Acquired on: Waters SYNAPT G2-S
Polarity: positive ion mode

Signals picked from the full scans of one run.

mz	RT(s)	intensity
177.1284	283	2.4e2
144.9841	283	2.2e2
226.1593	283	2.1e2
375.8518	283	1.9e2
234.8670	283	1.9e2
396.7927	283	1.8e2
243.1207	283	1.5e2
279.1573	283	1.3e2
226.9111	283	1.3e2
158.9618	286	1.7e3
286.9212	286	1.5e3
188.9386	286	7.1e2
101.9402	286	6.9e2
247.1317	286	4.0e2
288.9211	286	3.9e2
137.9643	286	3.2e2
125.9728	286	2.4e2
130.0083	286	2.0e2
145.1056	286	1.2e2
181.9329	290	1.4e3
197.9144	290	7.3e2
307.8627	290	6.5e2
161.0965	290	5.7e2
214.9182	290	4.6e2
114.9641	290	4.6e2
169.9329	290	3.7e2
251.9075	290	3.4e2
178.9096	290	3.3e2
116.9627	290	2.7e2
216.9401	290	2.6e2
109.9694	290	2.5e2
195.1212	290	1.5e2
201.8651	290	1.2e2
112.9562	295	2.3e3
138.9902	295	8.4e2
252.8985	295	5.7e2
251.9020	295	5.6e2
287.9208	295	4.5e2
241.8837	295	3.7e2
166.9591	295	3.7e2
144.9927	295	2.3e2
199.1788	295	2.1e2
189.9364	295	1.0e2
213.9230	298	7.7e2
140.9955	298	3.2e2
317.8549	298	2.1e2
217.8927	298	2.1e2
128.9715	298	2.0e2
174.9389	298	1.9e2
270.9081	303	8.6e2
301.0774	303	5.0e2
237.9357	303	5.0e2
291.8650	303	2.8e2
285.8825	303	2.7e2
445.8055	303	2.1e2
523.3130	303	1.9e2
325.8707	303	1.9e2
250.9002	306	2.6e3
405.2465	306	5.0e2
258.8861	306	3.3e2
331.8857	306	3.1e2
248.9053	306	2.5e2
193.9295	306	2.5e2
296.9054	306	2.4e2
313.8822	306	2.4e2
156.9639	306	2.2e2
152.9806	306	2.2e2
142.9863	306	1.9e2
273.8549	306	1.8e2
458.9032	306	1.6e2
348.8821	306	1.5e2
135.9926	311	6.7e2
165.9222	311	2.9e2
139.9628	311	2.3e2
115.9400	311	2.1e2
329.8471	311	2.0e2
124.9766	311	1.9e2
182.9649	311	1.5e2
290.8586	314	1.7e3
113.4962	314	6.9e2
220.1123	314	5.9e2
125.0041	314	5.7e2
192.9294	314	5.1e2
213.1091	314	3.6e2
308.8691	314	3.1e2
168.9221	314	2.6e2
303.8832	314	2.3e2
159.9599	314	2.3e2
185.8852	314	2.1e2
415.2701	314	1.9e2
493.2941	314	1.4e2
177.9022	318	4.0e2
168.9163	318	2.3e2
178.1238	318	2.0e2
236.9389	322	2.6e3
142.9668	322	1.1e3
246.8945	322	5.3e2
266.9154	322	5.0e2
138.9655	322	3.9e2
287.9145	322	3.5e2
